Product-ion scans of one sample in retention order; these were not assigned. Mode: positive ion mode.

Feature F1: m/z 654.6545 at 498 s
productMz: [654.6544, 652.6700, 123.0157, 652.3347, 297.1234, 566.5616, 584.5793, 295.1418, 218.1721, 307.1408, 329.1530, 651.5535, 265.0915, 652.5474]
rel_int: [100, 5, 3, 2, 2, 2, 2, 2, 2, 2, 2, 2, 2, 2]

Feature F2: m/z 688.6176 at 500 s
productMz: [688.6174, 685.4359, 686.4429, 600.5251, 618.5400, 169.0441, 225.1123, 602.5295, 406.3168, 601.5264, 408.3761, 168.0360, 380.3817, 155.0271, 620.5342, 378.2859, 330.3060, 420.3407, 619.5424, 352.2696, 686.6689, 350.2492, 170.0495, 436.3314, 157.0276, 210.0858, 171.0412, 224.1028, 603.5183, 105.0412, 685.5625, 227.1098, 422.3413, 408.3143, 421.3414, 331.3096]
rel_int: [100, 17, 13, 4, 3, 3, 2, 2, 2, 2, 2, 1, 1, 1, 1, 1, 1, 1, 1, 1, 1, 1, 1, 1, 1, 1, 1, 1, 1, 1, 1, 1, 1, 1, 1, 1]

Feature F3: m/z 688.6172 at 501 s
productMz: [688.6172, 685.4365, 686.4396, 600.5272, 618.5341, 601.5305, 225.1117, 406.3185, 169.0458, 620.5372, 330.3061, 168.0349, 380.3804, 619.5426, 155.0304, 418.3175, 408.3789, 602.5242, 350.2547, 182.0522, 227.1113, 686.6130, 294.1871, 170.0365, 686.6725, 224.1034, 603.5193, 308.2028, 157.0244, 420.3371, 352.2630, 685.6589, 171.0415, 422.3333, 378.2899, 83.0537]
rel_int: [100, 15, 10, 4, 3, 2, 2, 2, 2, 1, 1, 1, 1, 1, 1, 1, 1, 1, 1, 1, 1, 1, 1, 1, 1, 1, 1, 1, 1, 1, 1, 1, 1, 1, 1, 1]

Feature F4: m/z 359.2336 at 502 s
productMz: [359.2321, 105.0420]
rel_int: [100, 7]

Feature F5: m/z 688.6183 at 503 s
productMz: [688.6163, 685.4374, 686.4388, 600.5263, 618.5384, 602.5248, 169.0454, 601.5300, 408.3778, 225.1141, 330.3055, 380.3820, 406.3179, 155.0275, 420.3364, 619.5414, 171.0414, 168.0376, 350.2519, 224.1031, 620.5389, 182.0542, 227.1106, 378.2884, 407.3296, 621.5380, 603.5176, 422.3378, 686.6696, 238.1214, 252.1393, 331.3088, 170.0342, 418.3180]
rel_int: [100, 16, 11, 5, 3, 2, 2, 2, 2, 2, 2, 2, 1, 1, 1, 1, 1, 1, 1, 1, 1, 1, 1, 1, 1, 1, 1, 1, 1, 1, 1, 1, 1, 1]

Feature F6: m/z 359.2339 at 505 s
productMz: [359.2333, 358.3592]
rel_int: [100, 5]

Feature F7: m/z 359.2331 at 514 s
productMz: [359.2321, 123.0159, 181.0672, 357.1190]
rel_int: [100, 5, 4, 4]

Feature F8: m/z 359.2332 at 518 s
productMz: [359.2324, 295.1147, 104.9629]
rel_int: [100, 5, 5]

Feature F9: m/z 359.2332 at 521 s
productMz: [359.2324, 261.1302]
rel_int: [100, 5]

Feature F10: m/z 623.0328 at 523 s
productMz: [623.0316, 540.0041, 477.9867, 558.0144, 475.9905, 455.9840, 393.9630, 415.9670, 413.9705, 351.9511, 541.0065, 331.9443, 353.9496, 373.9553, 287.9365, 289.9345, 457.9825, 620.6246, 311.9369]
rel_int: [100, 79, 31, 29, 23, 21, 17, 13, 12, 10, 8, 7, 6, 6, 5, 5, 4, 4, 4]

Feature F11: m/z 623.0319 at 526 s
productMz: [623.0305, 540.0036, 477.9840, 558.0150, 455.9806, 475.9896, 393.9669, 541.0058, 413.9756, 415.9660, 351.9510, 331.9448, 457.9788, 289.9296, 478.9891, 559.0172, 395.9600]
rel_int: [100, 92, 32, 24, 20, 18, 16, 13, 13, 11, 11, 6, 6, 6, 6, 4, 4]

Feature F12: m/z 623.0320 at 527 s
productMz: [540.0035, 623.0328, 477.9853, 558.0131, 475.9908, 393.9673, 455.9834, 331.9459, 413.9738, 541.0069, 351.9518, 289.9304, 415.9643, 329.9492, 559.0214, 291.9245, 353.9454, 478.9791, 333.9366, 457.9766, 352.9363, 395.9604]
rel_int: [100, 94, 36, 29, 23, 23, 17, 13, 12, 12, 10, 9, 9, 6, 6, 5, 5, 5, 4, 4, 4, 4]

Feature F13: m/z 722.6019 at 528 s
productMz: [722.6012, 685.4360, 600.5310, 105.0416, 686.4374, 602.5282, 104.0347, 350.3660, 719.7240, 687.4369, 720.7374, 601.5317, 295.1430, 381.1788, 720.4242, 237.0990, 158.9427, 618.5402, 197.0629, 719.5726, 260.0988, 329.1515, 259.0994, 79.0212]
rel_int: [100, 12, 6, 6, 3, 3, 3, 2, 2, 2, 2, 2, 2, 1, 1, 1, 1, 1, 1, 1, 1, 1, 1, 1]

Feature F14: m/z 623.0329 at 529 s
productMz: [623.0309, 540.0049, 477.9881, 475.9904, 558.0141, 393.9637, 415.9678, 455.9826, 413.9703, 331.9473, 351.9526, 541.0067, 457.9793, 478.9853, 269.9229, 290.9154, 287.9352, 125.9661, 291.9295, 289.9337]
rel_int: [100, 83, 34, 23, 22, 21, 14, 13, 11, 11, 11, 9, 5, 5, 5, 5, 4, 4, 4, 4]

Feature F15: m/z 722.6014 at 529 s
productMz: [722.6013, 685.4328, 104.0338, 105.0421, 600.5282, 350.3669, 601.5322, 686.4327, 720.7449, 259.0973, 720.6980, 90.9463, 163.0529, 719.7296, 226.9374, 720.5812, 197.0654]
rel_int: [100, 12, 8, 8, 5, 5, 3, 3, 2, 2, 2, 2, 2, 1, 1, 1, 1]

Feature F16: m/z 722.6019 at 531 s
productMz: [722.6016, 105.0416, 685.4391, 600.5331, 104.0330, 686.4434, 601.5362, 350.3682, 602.5240, 603.5175, 719.7159, 353.1811, 155.0276, 720.7356, 158.9426, 720.5683, 197.0620, 437.2000, 720.6561, 226.9350, 259.1028, 719.5881, 403.1850, 265.0932, 211.0772]
rel_int: [100, 12, 10, 6, 6, 4, 4, 3, 3, 2, 2, 2, 1, 1, 1, 1, 1, 1, 1, 1, 1, 1, 1, 1, 1]

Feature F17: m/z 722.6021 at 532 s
productMz: [722.6022, 685.4339, 105.0412, 600.5302, 104.0345, 686.4417, 259.1006, 719.7194, 720.7387, 602.5317, 209.0641, 719.6374, 438.3883, 350.3678, 197.0571, 603.5268, 226.9319, 137.0324, 211.0861, 393.2822, 551.3330, 123.0137, 719.5648, 495.2581, 64.9443, 720.5633, 203.1258]
rel_int: [100, 12, 11, 8, 8, 4, 4, 3, 3, 3, 2, 2, 2, 2, 2, 1, 1, 1, 1, 1, 1, 1, 1, 1, 1, 1, 1]

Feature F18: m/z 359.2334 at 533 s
productMz: [359.2340, 123.0148, 357.1882, 132.9629]
rel_int: [100, 6, 5, 4]

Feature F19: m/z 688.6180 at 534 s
productMz: [688.6171, 685.4377, 600.5266, 686.4362, 225.1136, 169.0450, 618.5355, 601.5342, 330.3091, 602.5263, 619.5457, 155.0280, 686.6511, 168.0363, 378.2825, 408.3795, 171.0426, 620.5370, 406.3151, 210.0863, 380.3872, 352.2607, 211.0958, 350.2502, 227.1088, 408.3134, 420.3278, 685.6686, 409.3864, 294.1877, 331.3100, 422.3440, 407.3213, 418.3156, 621.5359]
rel_int: [100, 8, 5, 5, 3, 3, 3, 2, 2, 2, 1, 1, 1, 1, 1, 1, 1, 1, 1, 1, 1, 1, 1, 1, 1, 1, 1, 1, 1, 1, 1, 1, 1, 1, 1]

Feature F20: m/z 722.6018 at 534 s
productMz: [722.6010, 105.0416, 685.4399, 600.5317, 104.0330, 350.3704, 719.7317, 601.5218, 259.0990, 106.0464, 686.4324, 720.5893, 602.5319, 720.7379, 155.0253, 719.6639, 720.6868, 295.1400, 237.0940, 261.1075]
rel_int: [100, 13, 11, 5, 5, 5, 4, 2, 2, 2, 2, 2, 2, 2, 1, 1, 1, 1, 1, 1]

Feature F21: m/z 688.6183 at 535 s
productMz: [688.6187, 685.4373, 600.5233, 686.4409, 601.5328, 618.5393, 602.5275, 406.3181, 225.1116, 620.5344, 182.0533, 168.0374, 169.0454, 380.3808, 350.2575, 155.0304, 408.3816, 420.3381, 238.1250, 686.6315, 227.1097, 330.3089, 224.1054, 352.2724, 408.3172, 407.3219, 685.7042, 619.5536, 603.5303, 365.2773, 366.2658, 422.3432, 685.6497, 322.2155, 123.0151, 436.3285]
rel_int: [100, 8, 4, 4, 3, 3, 2, 2, 2, 2, 2, 2, 1, 1, 1, 1, 1, 1, 1, 1, 1, 1, 1, 1, 1, 1, 1, 1, 1, 1, 1, 1, 1, 1, 1, 1]

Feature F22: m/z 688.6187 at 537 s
productMz: [688.6171, 685.4383, 686.4433, 600.5256, 169.0446, 618.5384, 168.0368, 225.1106, 601.5309, 602.5221, 406.3226, 330.3068, 619.5394, 620.5411, 155.0271, 420.3354, 380.3838, 350.2555, 378.2835, 408.3139, 227.1072, 686.6582, 123.0166, 237.0926, 322.2257, 418.3226, 224.1061, 171.0449, 197.0609, 246.2012, 352.2681, 211.0923, 366.2477, 182.0496, 354.2669, 686.6136]
rel_int: [100, 8, 5, 4, 2, 2, 2, 2, 2, 2, 1, 1, 1, 1, 1, 1, 1, 1, 1, 1, 1, 1, 1, 1, 1, 1, 1, 1, 1, 1, 1, 1, 1, 1, 1, 1]

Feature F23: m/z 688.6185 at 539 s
productMz: [688.6180, 685.4359, 686.4431, 600.5305, 225.1122, 618.5421, 169.0440, 406.3167, 330.3064, 601.5250, 602.5269, 168.0356, 686.6598, 420.3306, 155.0290, 224.1059, 380.3798, 408.3784, 294.1886, 308.2122, 603.5289, 619.5346, 227.1109, 685.6482, 352.2649, 685.5397, 171.0394, 381.3867, 422.3364, 408.3105, 407.3223, 211.0959]
rel_int: [100, 7, 5, 4, 3, 3, 2, 2, 2, 1, 1, 1, 1, 1, 1, 1, 1, 1, 1, 1, 1, 1, 1, 1, 1, 1, 1, 1, 1, 1, 1, 1]

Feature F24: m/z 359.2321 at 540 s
productMz: [359.2324, 158.9410, 357.1805, 181.0631]
rel_int: [100, 6, 5, 4]

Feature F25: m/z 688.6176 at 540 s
productMz: [688.6175, 685.4380, 600.5269, 686.4400, 618.5422, 169.0448, 225.1120, 601.5329, 168.0360, 602.5220, 330.3072, 619.5347, 155.0275, 406.3184, 210.0910, 620.5375, 408.3144, 350.2485, 182.0511, 154.0186, 407.3251, 366.2492, 420.3340, 181.0664, 170.0457, 308.2059, 378.2870, 227.1098, 422.3407, 408.3817, 224.1054, 157.0252, 603.5287, 171.0420, 239.1197, 686.6712]
rel_int: [100, 9, 6, 5, 4, 3, 3, 3, 2, 2, 2, 2, 2, 1, 1, 1, 1, 1, 1, 1, 1, 1, 1, 1, 1, 1, 1, 1, 1, 1, 1, 1, 1, 1, 1, 1]

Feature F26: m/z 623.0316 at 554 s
productMz: [623.0317, 540.0036, 477.9850, 558.0142, 475.9900, 393.9653, 455.9836, 413.9714, 415.9662, 541.0078, 331.9454, 351.9507, 457.9778, 289.9310, 291.9260]
rel_int: [100, 98, 40, 27, 25, 19, 17, 13, 12, 11, 11, 9, 7, 6, 5]

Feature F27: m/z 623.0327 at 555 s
productMz: [540.0039, 623.0319, 477.9861, 558.0153, 455.9826, 475.9898, 393.9640, 415.9647, 413.9699, 331.9447, 351.9521, 541.0089, 289.9310, 457.9806, 353.9467, 125.9661, 329.9520, 287.9367, 274.9183, 290.9143, 291.9285, 373.9580, 395.9615, 311.9393]
rel_int: [100, 97, 37, 30, 22, 22, 20, 15, 14, 11, 10, 10, 7, 7, 6, 5, 5, 5, 4, 4, 4, 4, 4, 4]

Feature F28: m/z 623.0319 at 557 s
productMz: [623.0316, 540.0046, 477.9844, 558.0152, 393.9650, 475.9909, 455.9831, 413.9705, 415.9672, 331.9440, 541.0063, 351.9518, 289.9323, 457.9803, 290.9160, 269.9233, 353.9474, 125.9662, 395.9607, 373.9594, 291.9279]
rel_int: [100, 93, 36, 34, 20, 19, 19, 14, 12, 11, 11, 9, 6, 6, 4, 4, 4, 4, 4, 4, 3]

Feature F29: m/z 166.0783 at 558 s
productMz: [124.0615, 83.0290, 107.0322, 125.0613, 123.0660, 108.0163, 149.0492, 97.0492]
rel_int: [100, 20, 10, 9, 7, 7, 6, 5]

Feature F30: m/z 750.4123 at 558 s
productMz: [709.3823, 711.3815, 710.3859, 712.3879, 746.7538, 747.7120, 653.3199]
rel_int: [100, 49, 48, 13, 4, 3, 2]

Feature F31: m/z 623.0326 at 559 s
productMz: [623.0320, 540.0040, 477.9862, 558.0151, 393.9650, 475.9901, 455.9829, 413.9710, 331.9445, 415.9687, 541.0057, 351.9529, 289.9311, 457.9783, 291.9279, 290.9166, 373.9596, 395.9596, 269.9246, 478.9832]
rel_int: [100, 86, 29, 27, 18, 18, 17, 13, 11, 10, 9, 8, 6, 6, 4, 4, 4, 4, 4, 4]

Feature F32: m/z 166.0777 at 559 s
productMz: [124.0611, 107.0332, 125.0635, 83.0306, 166.0781, 120.0547, 79.0227, 148.0658]
rel_int: [100, 14, 10, 9, 7, 7, 5, 4]

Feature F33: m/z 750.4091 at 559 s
productMz: [709.3823, 711.3815, 710.3865, 712.3850, 713.3964, 747.7463, 695.3610, 746.7526]
rel_int: [100, 61, 47, 18, 4, 4, 2, 2]

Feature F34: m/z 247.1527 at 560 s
productMz: [124.0615, 148.0632, 80.9172, 125.0620, 165.0925, 107.0330, 147.0453]
rel_int: [100, 13, 10, 9, 5, 5, 4]

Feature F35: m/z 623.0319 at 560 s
productMz: [623.0319, 540.0045, 477.9854, 558.0155, 393.9640, 475.9906, 455.9832, 413.9713, 415.9678, 541.0077, 331.9448, 351.9530, 289.9321, 457.9802, 353.9467, 287.9353, 395.9583, 290.9173, 559.0160, 269.9233]
rel_int: [100, 94, 31, 29, 18, 18, 17, 12, 11, 10, 9, 8, 6, 5, 5, 4, 4, 4, 4, 4]

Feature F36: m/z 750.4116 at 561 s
productMz: [709.3817, 711.3820, 710.3851, 712.3851, 747.7585, 713.3843, 748.7178, 746.7206, 748.7595, 693.3499]
rel_int: [100, 58, 42, 23, 4, 3, 2, 2, 2, 2]

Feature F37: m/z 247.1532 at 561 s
productMz: [124.0620, 148.0637, 107.0313, 125.0664, 165.0939]
rel_int: [100, 28, 17, 9, 8]

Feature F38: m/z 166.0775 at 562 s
productMz: [124.0620, 83.0284, 107.0331, 125.0650, 123.0660, 148.0618, 66.0000, 96.0410, 82.0339, 109.0471, 95.0311, 66.9960]
rel_int: [100, 13, 12, 11, 8, 4, 3, 3, 3, 3, 3, 3]

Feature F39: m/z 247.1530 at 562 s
productMz: [124.0615, 148.0648, 107.0334, 125.0639, 165.0924, 149.0733, 107.9409, 136.0418, 187.0793]
rel_int: [100, 32, 12, 9, 6, 6, 3, 3, 3]

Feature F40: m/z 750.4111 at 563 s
productMz: [709.3804, 711.3824, 710.3875, 712.3854, 747.7286, 226.9351, 746.7507, 713.3892, 693.3489, 694.3475, 748.7369, 748.6918]
rel_int: [100, 62, 47, 17, 6, 4, 4, 3, 2, 2, 2, 2]

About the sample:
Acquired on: impact HD
Run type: blank
Dataset: Moorena bouillonii extracts
